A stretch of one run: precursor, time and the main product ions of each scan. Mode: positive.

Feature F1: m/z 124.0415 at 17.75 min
68.0511   29
80.0512   17
81.0062   11
82.0751   13
96.0464   160
96.0825   13
112.0413   211
124.0414   999

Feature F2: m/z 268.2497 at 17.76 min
59.0329   275
61.0122   236
69.0717   77
73.0486   240
75.0279   373
77.0436   661
79.0229   160
91.0593   898
93.0386   823
95.0178   56
97.1032   96
105.0750   276
111.1190   75
119.0906   115
133.1067   97
147.1217   70
245.2332   999
268.2495   257

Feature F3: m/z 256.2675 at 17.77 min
55.0558   19
55.9360   13
57.0716   110
69.0715   35
71.0510   13
71.0872   37
74.0618   19
83.0872   22
85.1029   11
88.0776   105
97.1033   13
102.0933   49
116.1091   15
182.0999   11
214.9262   25
228.1053   11
233.0265   11
256.2672   999

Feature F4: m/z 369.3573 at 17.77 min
67.0560   84
69.0717   74
81.0718   177
83.0875   89
93.0718   77
95.0875   184
105.0719   90
107.0876   85
109.1032   140
119.0877   74
123.1189   63
133.1034   73
135.1190   128
147.1191   211
149.1348   62
161.1349   159
175.1507   66
369.3570   999

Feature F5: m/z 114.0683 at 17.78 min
68.0513   77
72.9390   999
86.0732   26
90.9496   317
108.9602   52
114.0683   310

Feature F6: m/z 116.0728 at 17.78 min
56.9663   21
70.0670   999
71.0510   25
74.9394   132
75.0279   21
88.0776   76
92.9501   61
93.0385   52
98.0621   21
116.0726   326

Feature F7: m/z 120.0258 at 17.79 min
56.0511   39
60.9880   52
61.0413   51
72.0825   34
74.0619   71
78.9324   30
78.9989   123
92.0512   39
97.0095   568
102.0932   32
103.0562   134
120.0257   999

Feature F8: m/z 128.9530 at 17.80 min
55.0558   154
55.9361   999
57.0352   181
58.0667   109
69.0352   84
69.0716   103
69.9355   87
72.0460   103
83.0509   147
83.0873   111
84.0462   107
88.9702   153
97.0095   440
101.0614   126
101.1093   122
120.0257   110
123.9675   132
128.9529   554

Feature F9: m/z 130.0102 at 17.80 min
60.9881   29
71.9312   26
78.9989   104
84.0463   77
84.0827   137
97.0096   999
107.9524   22
120.0257   232
125.0046   21
125.9630   45

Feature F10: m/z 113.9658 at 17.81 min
68.0511   67
69.0717   25
72.9390   999
86.0619   31
86.0731   40
90.9496   358
108.9603   45
113.9657   113

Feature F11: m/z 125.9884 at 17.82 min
56.0511   25
56.9664   57
70.0669   51
71.9537   32
80.0514   350
84.9395   25
84.9616   999
98.0622   87
102.9501   61
102.9722   279
108.0464   924
120.9831   135

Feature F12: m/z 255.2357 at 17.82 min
55.0559   177
55.9361   375
57.0716   311
69.0717   291
71.0873   161
81.0718   239
83.0874   215
93.0718   160
95.0874   173
97.1033   175
135.1191   173
183.9146   226
201.9260   259
203.9417   181
213.9259   999
219.2140   170
231.9366   420
236.9423   203

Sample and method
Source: Homo sapiens
Study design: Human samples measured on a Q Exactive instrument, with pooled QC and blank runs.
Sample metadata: method: Q Exactive
Dataset: data grenoble-08-06-2020-blabla
Accession: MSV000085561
